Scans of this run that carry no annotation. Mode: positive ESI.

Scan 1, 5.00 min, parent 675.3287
92.0647 7 | 104.0690 8 | 111.0686 7 | 141.0875 7 | 149.0548 12 | 159.1189 7 | 163.0742 14 | 179.1050 7 | 181.0778 7 | 227.1215 14 | 287.1809 9 | 295.1190 7 | 337.1013 56 | 338.1018 7 | 362.2248 7 | 363.1799 15 | 365.1335 100 | 366.1342 15 | 371.1553 7 | 415.2302 15 | 425.4927 7 | 447.9266 7 | 469.2480 11 | 487.2464 18 | 488.2581 7 | 506.2866 7 | 521.2249 9 | 524.2431 7 | 562.1692 7 | 621.3367 10 | 638.0512 7 | 639.3265 10 | 640.3463 10 | 651.5271 7 | 657.3416 29 | 673.3879 14

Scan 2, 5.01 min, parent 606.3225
97.1002 10 | 107.0829 10 | 111.0779 12 | 125.0931 41 | 153.0891 14 | 171.1009 11 | 213.1091 18 | 227.1252 53 | 245.1421 9 | 261.1093 14 | 263.1058 11 | 337.0950 9 | 365.1315 50 | 366.1414 16 | 383.2035 33 | 384.2062 18 | 389.1835 8 | 397.2195 34 | 401.2140 100 | 402.2227 39 | 404.2225 7 | 415.2292 45 | 416.2409 14 | 433.2428 7 | 551.3405 8 | 553.2979 36 | 554.3031 27 | 555.2994 11 | 571.3098 58 | 572.3096 29 | 573.3135 14 | 589.3157 22 | 590.3217 16 | 603.3693 8 | 604.2874 9 | 604.3342 9

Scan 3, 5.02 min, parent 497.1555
91.0564 63 | 123.0746 58 | 125.0943 84 | 131.0951 79 | 149.0973 53 | 153.0757 55 | 154.0933 53 | 160.1186 53 | 163.0680 68 | 173.0988 55 | 177.0915 100 | 179.1034 55 | 181.0965 55 | 196.0661 63 | 199.1291 53 | 201.1260 61 | 211.1329 58 | 225.1555 53 | 229.0805 53 | 237.1425 66 | 249.1547 71 | 257.2469 61 | 261.1066 82 | 265.1414 58 | 271.1512 68 | 295.1974 61 | 305.1381 55 | 337.0993 74 | 338.1339 61 | 348.1078 55 | 369.2006 55 | 376.2593 55 | 386.1381 66 | 463.3053 66 | 495.2452 89 | 495.2852 84

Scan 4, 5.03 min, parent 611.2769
111.0414 37 | 117.0667 35 | 149.0877 41 | 151.0629 37 | 155.0945 38 | 155.1267 35 | 163.0731 35 | 164.9956 38 | 177.0553 35 | 227.1309 43 | 229.1017 40 | 229.1288 35 | 238.0988 38 | 247.1055 41 | 249.0795 40 | 251.0634 38 | 254.1431 38 | 265.1351 40 | 267.1542 100 | 268.1631 48 | 269.1711 46 | 278.1562 43 | 280.1725 37 | 299.1561 41 | 323.1787 57 | 337.1042 52 | 367.1903 40 | 383.2113 41 | 408.1776 38 | 433.2336 43 | 447.2916 43 | 453.1892 46 | 513.8256 43 | 579.2819 40 | 609.2760 37 | 609.3302 63

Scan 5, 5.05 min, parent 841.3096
91.0546 46 | 94.0690 46 | 107.0821 52 | 119.0839 75 | 126.0636 46 | 131.0801 100 | 132.0873 42 | 141.0875 56 | 146.1023 48 | 146.1240 54 | 153.0881 88 | 165.0646 46 | 168.1028 48 | 169.1026 50 | 178.0779 46 | 181.0987 46 | 187.1122 50 | 204.1118 44 | 209.1530 73 | 237.1641 44 | 276.0513 46 | 319.1206 58 | 339.1828 52 | 388.9211 46 | 419.2415 50 | 423.1994 52 | 446.1823 44 | 462.1552 44 | 481.2236 86 | 521.2737 46 | 528.6500 50 | 541.2435 46 | 580.1820 44 | 601.2565 62 | 660.1762 44 | 839.5130 52

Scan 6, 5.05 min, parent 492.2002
105.0325 39 | 105.0693 10 | 107.0368 10 | 117.0900 24 | 118.0950 10 | 132.0621 9 | 147.1086 11 | 149.0223 10 | 149.0571 100 | 150.0644 15 | 160.9878 9 | 162.1351 10 | 169.0837 10 | 193.0840 44 | 194.0832 9 | 207.0937 10 | 207.1423 10 | 209.0524 11 | 211.0939 18 | 217.1875 10 | 227.1319 9 | 265.1049 22 | 266.1115 10 | 309.1322 22 | 319.1988 9 | 339.1805 10 | 341.0981 66 | 342.1033 18 | 342.2080 10 | 357.7014 10 | 373.6724 10 | 400.1439 12 | 455.3334 12 | 471.2693 13 | 486.2202 11 | 489.8437 10

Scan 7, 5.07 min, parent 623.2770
121.0998 36 | 123.0791 64 | 171.0971 36 | 171.1166 40 | 183.1149 47 | 197.0083 40 | 199.0927 40 | 223.1494 40 | 227.1259 45 | 238.1142 41 | 247.1005 62 | 273.1028 38 | 283.1236 41 | 307.1932 100 | 323.1252 62 | 328.1947 38 | 337.1043 90 | 361.1692 38 | 366.1396 43 | 369.1703 43 | 415.2210 48 | 435.1994 55 | 439.2340 60 | 449.2406 38 | 451.2191 43 | 453.1851 43 | 453.2550 40 | 475.9942 43 | 519.3340 38 | 543.3652 38 | 550.3157 41 | 585.3060 81 | 605.3660 38 | 616.5161 40 | 619.4024 41 | 620.3810 79

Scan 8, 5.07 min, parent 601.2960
95.0835 15 | 96.0878 12 | 109.0989 11 | 123.0779 13 | 125.0932 20 | 141.0923 10 | 153.0869 10 | 218.2318 10 | 225.1616 10 | 227.1235 65 | 245.1385 16 | 259.0839 10 | 263.0802 19 | 274.1026 10 | 294.1124 10 | 295.1669 10 | 303.1203 10 | 348.1661 10 | 365.1327 100 | 366.1383 25 | 397.2172 40 | 399.2336 11 | 411.1783 12 | 413.2144 98 | 414.2215 19 | 415.2200 12 | 416.2410 15 | 455.1595 11 | 567.3267 15 | 568.3135 11 | 570.3256 11 | 583.3059 75 | 584.3134 52 | 585.3199 13 | 585.3668 12 | 586.3103 13

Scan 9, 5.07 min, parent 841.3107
104.0568 37 | 117.0674 56 | 119.0837 54 | 129.0637 39 | 130.0456 41 | 135.1137 38 | 155.0809 52 | 160.0810 34 | 182.1067 44 | 217.1553 41 | 219.1129 80 | 219.1492 37 | 221.1315 56 | 249.1894 34 | 264.1584 34 | 267.0908 38 | 279.1729 54 | 339.1873 44 | 341.9359 35 | 345.1750 34 | 351.2259 37 | 373.2037 34 | 387.2209 35 | 399.1542 35 | 437.2363 52 | 443.2307 35 | 460.2381 56 | 465.2419 35 | 475.2527 34 | 481.2191 72 | 487.1983 34 | 513.3030 37 | 529.2718 42 | 541.2374 51 | 601.2725 100 | 661.2739 48

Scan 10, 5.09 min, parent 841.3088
107.0848 38 | 109.0600 42 | 117.0674 42 | 129.0667 36 | 145.0948 38 | 155.0797 64 | 165.0569 35 | 179.0826 50 | 194.1069 33 | 199.1086 56 | 211.1041 41 | 213.1252 35 | 219.1154 35 | 224.0740 36 | 233.1348 42 | 253.0804 41 | 279.1697 100 | 280.1763 33 | 292.1313 39 | 306.1741 33 | 337.1168 38 | 341.0945 41 | 390.8957 36 | 390.9822 39 | 404.2627 35 | 422.2184 33 | 455.1340 35 | 456.7345 45 | 481.2122 52 | 513.1769 38 | 577.3409 36 | 602.2546 44 | 606.1391 41 | 637.9862 42 | 676.2776 36 | 781.3556 41

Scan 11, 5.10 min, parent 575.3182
97.0971 4 | 125.0948 16 | 153.0869 4 | 171.0985 3 | 189.1086 6 | 217.1435 4 | 227.1257 68 | 228.1315 6 | 245.1375 23 | 246.1380 4 | 261.1064 5 | 269.1417 3 | 313.1938 5 | 337.1016 17 | 338.0999 4 | 365.1349 6 | 369.2228 64 | 370.2273 9 | 387.2351 100 | 388.2389 18 | 389.2417 5 | 397.2227 16 | 398.2215 4 | 399.2360 4 | 415.2298 66 | 416.2343 14 | 455.2524 5 | 456.2675 3 | 537.3392 4 | 539.3178 46 | 540.3226 11 | 541.3211 3 | 555.3484 5 | 557.3290 80 | 558.3332 25 | 559.3341 6

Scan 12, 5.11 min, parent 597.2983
97.0972 30 | 101.0589 13 | 101.0929 14 | 107.0836 15 | 110.0568 12 | 125.0955 37 | 129.0657 12 | 135.1114 12 | 151.0385 14 | 169.1199 14 | 191.1559 15 | 207.1251 13 | 228.1307 14 | 238.1110 12 | 259.1287 14 | 263.1092 14 | 267.1687 14 | 275.1634 17 | 307.1496 15 | 307.1871 14 | 337.1002 14 | 349.2501 15 | 353.1937 12 | 360.4100 13 | 372.2555 12 | 376.2401 15 | 378.1747 12 | 388.2429 20 | 409.2087 19 | 418.2283 16 | 462.2533 14 | 491.3232 13 | 523.2877 12 | 525.2588 12 | 594.3309 23 | 595.3391 100

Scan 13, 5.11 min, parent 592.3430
97.1006 26 | 111.0798 12 | 125.0946 30 | 153.0889 21 | 171.0979 17 | 177.0905 11 | 189.1109 11 | 227.1256 53 | 228.1289 23 | 235.1353 15 | 245.1370 40 | 246.1400 12 | 293.2101 11 | 313.2014 22 | 365.1348 13 | 369.2252 65 | 370.2264 14 | 383.2448 11 | 387.2339 93 | 388.2382 22 | 389.2392 22 | 397.2254 24 | 399.2375 18 | 415.2300 88 | 416.2307 28 | 539.3168 73 | 540.3217 26 | 555.3589 11 | 557.3288 100 | 558.3337 46 | 559.3365 12 | 575.3409 44 | 576.3381 14 | 577.3309 11 | 589.3550 13 | 592.3354 17

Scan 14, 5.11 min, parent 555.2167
97.1012 32 | 108.0905 38 | 111.0602 32 | 117.0688 64 | 120.0867 35 | 131.0835 68 | 155.1069 32 | 160.9953 38 | 161.1366 35 | 163.0715 35 | 169.1250 39 | 173.1275 32 | 178.9970 39 | 183.1013 35 | 189.1062 49 | 198.0896 35 | 227.1230 100 | 241.1394 35 | 244.1652 42 | 261.1071 51 | 262.1272 38 | 291.1941 36 | 293.2044 43 | 324.1229 36 | 373.1830 43 | 435.2263 51 | 455.2680 48 | 503.1779 41 | 523.3626 33 | 528.3024 38 | 535.3265 41 | 536.3328 58 | 539.3179 42 | 541.2261 41 | 553.2955 86 | 553.3748 33

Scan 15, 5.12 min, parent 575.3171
105.0305 7 | 125.0926 28 | 133.0945 10 | 171.0979 20 | 189.1107 8 | 211.1350 9 | 227.1264 79 | 229.1342 19 | 245.1330 18 | 261.1040 18 | 277.1721 8 | 293.2115 11 | 337.1024 49 | 338.1080 25 | 365.1344 33 | 366.1371 12 | 369.2240 63 | 370.2288 19 | 371.2013 9 | 371.2307 9 | 373.2185 8 | 387.2332 100 | 388.2375 37 | 389.2474 10 | 397.2249 19 | 399.2323 21 | 400.2435 13 | 415.2271 64 | 416.2322 14 | 470.7340 7 | 537.3271 9 | 539.3151 72 | 540.3218 21 | 543.3232 9 | 557.3276 69 | 558.3352 33

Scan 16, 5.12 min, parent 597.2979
99.0413 26 | 123.1165 22 | 125.0921 19 | 133.0978 21 | 149.0585 20 | 163.0731 27 | 193.0710 20 | 203.9129 23 | 213.0467 20 | 213.1019 24 | 219.1255 26 | 231.1343 25 | 245.0693 21 | 283.1462 27 | 295.1975 22 | 327.2156 22 | 349.0642 20 | 351.1816 21 | 364.1942 25 | 365.1343 39 | 371.2376 20 | 379.1982 20 | 388.2389 24 | 395.6623 25 | 399.2573 21 | 419.2249 21 | 438.7422 22 | 441.1860 23 | 455.3077 20 | 457.2145 23 | 466.2757 21 | 524.2749 20 | 565.2928 43 | 583.3071 33 | 595.2628 37 | 595.3480 100

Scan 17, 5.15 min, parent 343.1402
91.0545 3 | 105.0320 41 | 163.0477 4 | 163.0731 100 | 164.0774 13 | 183.1302 4 | 195.1040 6 | 204.0605 3 | 219.1019 4 | 227.1227 3 | 240.2479 4 | 243.0445 3 | 251.1074 3 | 265.1900 4 | 308.2717 3 | 322.1679 3 | 341.2267 4 | 341.2632 3

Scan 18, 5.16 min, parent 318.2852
105.0315 47 | 106.0394 14 | 106.0845 14 | 122.0247 15 | 125.1321 16 | 128.9866 14 | 135.0780 14 | 149.0576 33 | 150.0600 29 | 151.0628 16 | 153.0929 16 | 159.0738 15 | 161.0533 14 | 173.1275 16 | 177.0917 44 | 178.0937 13 | 178.9996 15 | 193.1539 19 | 212.0004 13 | 231.1283 14 | 239.0906 14 | 248.2267 16 | 250.1191 14 | 255.2324 15 | 263.0736 18 | 275.1105 14 | 282.2785 47 | 282.3463 18 | 283.2735 25 | 285.2434 13 | 300.2863 100 | 301.2784 18 | 301.3096 14 | 303.1548 15 | 307.1313 15 | 316.3192 95

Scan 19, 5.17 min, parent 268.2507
92.0628 26 | 98.9732 32 | 119.0844 29 | 125.0951 51 | 135.1182 28 | 151.0018 28 | 156.0411 40 | 161.0609 32 | 167.0038 32 | 169.0489 31 | 178.0557 100 | 183.1355 35 | 191.1448 31 | 192.0723 28 | 193.0655 28 | 196.9802 28 | 203.0592 33 | 206.0791 33 | 209.1212 29 | 209.1845 32 | 211.2023 33 | 214.0665 28 | 225.0898 33 | 227.0808 35 | 229.2129 26 | 235.0743 29 | 236.0878 100 | 237.0966 29 | 245.0908 32 | 247.0815 36 | 247.1253 31 | 248.1703 36 | 249.1422 29 | 250.2134 33 | 252.1039 37 | 254.0902 31

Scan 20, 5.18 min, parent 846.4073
99.0404 3 | 107.0820 4 | 119.0835 36 | 120.0870 6 | 135.0780 19 | 136.0828 6 | 281.1342 3 | 415.2080 100 | 416.2126 30 | 417.2143 3 | 432.2359 25 | 433.2413 8 | 435.2381 4 | 437.1898 73 | 438.1918 9 | 842.3459 4

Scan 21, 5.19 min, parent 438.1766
95.0840 31 | 119.0844 40 | 124.0757 29 | 132.0963 40 | 133.0807 29 | 135.1090 32 | 137.1037 46 | 185.1319 31 | 232.1237 31 | 239.1490 31 | 241.1486 32 | 251.0507 31 | 251.1389 31 | 274.1880 29 | 280.2423 31 | 281.1950 29 | 285.1125 32 | 288.1014 32 | 303.1132 29 | 305.1624 31 | 307.1836 34 | 308.1495 31 | 313.1816 43 | 345.2044 34 | 350.1683 29 | 365.1813 31 | 379.0681 31 | 395.2076 32 | 397.1268 37 | 403.2038 35 | 415.2167 34 | 417.2732 46 | 423.2360 35 | 435.2619 40 | 436.2374 46 | 436.2720 100

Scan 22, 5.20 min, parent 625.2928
103.0533 7 | 112.9983 7 | 171.0990 11 | 178.1017 7 | 189.1095 12 | 197.1183 8 | 197.1477 9 | 212.0805 11 | 227.1273 31 | 248.0952 8 | 249.1893 8 | 283.1128 8 | 299.1870 8 | 310.2328 13 | 313.1568 14 | 334.1462 9 | 335.1791 8 | 335.2192 11 | 337.1015 100 | 338.1067 16 | 365.1285 11 | 383.1725 8 | 399.2296 10 | 406.7127 8 | 415.2221 12 | 416.2344 11 | 417.2309 11 | 447.1779 10 | 453.7437 7 | 551.3374 10 | 567.3097 8 | 568.3168 11 | 587.3239 8 | 622.3868 10 | 623.2625 22 | 623.3613 18

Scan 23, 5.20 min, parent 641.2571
91.0564 26 | 106.0825 20 | 107.0841 24 | 131.0837 42 | 133.0845 31 | 139.1107 20 | 179.0449 21 | 181.0778 21 | 209.0449 31 | 212.1307 23 | 227.0584 93 | 227.1213 50 | 231.0527 31 | 245.0680 100 | 246.0720 39 | 263.0801 67 | 267.0883 23 | 270.2419 28 | 293.2128 26 | 301.0903 34 | 305.7010 25 | 313.1817 24 | 323.1750 24 | 351.1773 21 | 356.1575 22 | 364.2132 22 | 371.2013 27 | 389.2189 23 | 393.2497 21 | 435.2387 24 | 472.7031 23 | 520.2676 21 | 582.4395 23 | 624.5963 22 | 638.3725 23 | 639.3669 26

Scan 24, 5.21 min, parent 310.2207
91.0564 35 | 95.0840 39 | 117.0666 35 | 122.0643 43 | 123.0779 43 | 135.0767 43 | 135.1113 39 | 137.0825 39 | 139.9633 37 | 149.1240 48 | 153.1225 39 | 157.1189 35 | 159.0763 41 | 159.1566 43 | 169.0811 35 | 171.1191 46 | 178.0752 41 | 183.1060 44 | 191.1064 39 | 201.0781 35 | 201.1133 39 | 207.1422 43 | 225.0809 41 | 225.1555 39 | 241.0344 37 | 249.1140 43 | 251.8767 41 | 259.0134 39 | 259.0934 37 | 268.2567 56 | 269.1155 46 | 277.2095 100 | 285.1260 41 | 291.1906 80 | 295.2273 39 | 308.1531 37

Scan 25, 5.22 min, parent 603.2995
107.0841 9 | 125.0964 11 | 201.1232 8 | 213.1092 7 | 227.1247 50 | 228.1294 11 | 241.1501 13 | 245.1357 11 | 253.2069 8 | 261.1046 12 | 262.1078 7 | 283.1655 6 | 365.1345 47 | 366.1383 11 | 383.1997 8 | 397.2202 36 | 398.2230 16 | 399.2272 11 | 401.2149 11 | 415.2287 100 | 416.2322 16 | 417.2319 9 | 429.2443 7 | 430.2455 6 | 443.7204 6 | 549.2989 12 | 550.3044 9 | 551.3138 9 | 567.3137 34 | 568.3124 13 | 583.3438 6 | 585.3240 31 | 586.3324 11 | 587.3277 9 | 600.2626 7 | 601.3611 10

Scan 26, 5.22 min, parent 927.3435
93.0728 13 | 105.0709 13 | 109.1015 14 | 117.0680 19 | 157.1011 31 | 178.0832 16 | 181.0939 16 | 195.1093 13 | 208.1105 14 | 217.1046 17 | 219.1213 14 | 223.1078 22 | 228.1127 13 | 235.1476 18 | 247.1480 17 | 249.0042 14 | 251.1412 26 | 281.1017 15 | 305.1906 19 | 365.2101 25 | 407.2261 13 | 434.9349 14 | 447.2056 21 | 567.2555 29 | 627.2755 46 | 677.9691 20 | 678.9806 20 | 679.9830 13 | 790.9971 24 | 808.3418 13 | 809.0051 19 | 842.3438 13 | 922.0096 21 | 923.0091 100 | 923.4409 17 | 924.0112 65

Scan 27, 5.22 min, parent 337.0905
97.0639 7 | 113.0596 7 | 116.9806 10 | 133.1014 7 | 137.0875 7 | 145.1091 9 | 152.0983 8 | 156.0865 8 | 165.0697 8 | 176.9600 9 | 177.0791 8 | 179.0822 9 | 180.9788 8 | 187.1147 9 | 191.1449 9 | 196.0968 8 | 207.1020 6 | 211.0607 9 | 214.1742 7 | 258.0065 9 | 267.1622 7 | 275.2426 7 | 276.2462 9 | 302.2175 9 | 303.2345 8 | 313.0973 8 | 317.1595 8 | 319.1383 9 | 319.2099 5 | 320.6674 7 | 325.1905 9 | 335.1173 11 | 335.1784 13 | 335.2162 100

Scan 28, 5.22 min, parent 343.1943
105.0312 46 | 106.0346 5 | 115.0341 3 | 122.1039 3 | 126.0993 3 | 127.1070 3 | 135.1160 5 | 137.0991 3 | 145.0133 4 | 151.0702 3 | 160.9928 3 | 163.0740 100 | 163.1087 4 | 164.0772 19 | 165.0748 3 | 169.1199 3 | 172.0984 3 | 178.0872 3 | 181.0939 4 | 181.1206 4 | 187.0250 4 | 191.1339 3 | 193.1180 3 | 198.1288 3 | 227.0599 4 | 243.0574 4 | 251.1957 3 | 272.1049 3 | 273.1816 4 | 295.0780 4 | 301.0849 4 | 303.1930 3 | 309.1975 3 | 324.1444 4 | 325.1919 5 | 327.0754 5

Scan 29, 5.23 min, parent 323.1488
93.0728 14 | 105.0695 18 | 107.0443 15 | 115.0542 29 | 119.0829 16 | 129.0612 16 | 131.0828 16 | 133.0625 47 | 145.0580 16 | 146.0719 14 | 147.0772 21 | 151.0737 32 | 152.0787 13 | 153.0905 14 | 161.0555 14 | 176.0815 82 | 177.0881 42 | 185.0915 34 | 186.0968 15 | 189.0643 18 | 191.0844 17 | 193.0827 18 | 203.1022 19 | 227.0629 19 | 227.1093 30 | 229.1149 20 | 230.1256 18 | 243.1015 29 | 249.0785 15 | 259.1623 28 | 281.1106 14 | 285.2772 25 | 308.1234 15 | 321.1078 100 | 321.1609 16 | 321.2032 30

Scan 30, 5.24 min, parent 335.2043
95.0531 29 | 105.0297 46 | 106.0354 25 | 107.0780 29 | 139.1084 40 | 149.0564 68 | 150.0605 100 | 151.0605 29 | 152.0615 24 | 156.0914 26 | 158.0874 37 | 188.0079 26 | 193.0407 25 | 196.0968 23 | 201.1176 30 | 203.0734 24 | 209.1098 27 | 231.0860 25 | 239.1614 24 | 280.2332 15 | 283.0819 24 | 288.2162 23 | 291.1975 23 | 301.1990 17 | 317.1754 15 | 324.1695 23 | 333.2053 25 | 333.2383 23 | 333.2855 23

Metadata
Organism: Homo sapiens
Instrument: maXis
Preparation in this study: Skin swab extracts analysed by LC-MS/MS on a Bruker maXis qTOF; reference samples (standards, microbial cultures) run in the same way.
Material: skin swab
Dataset: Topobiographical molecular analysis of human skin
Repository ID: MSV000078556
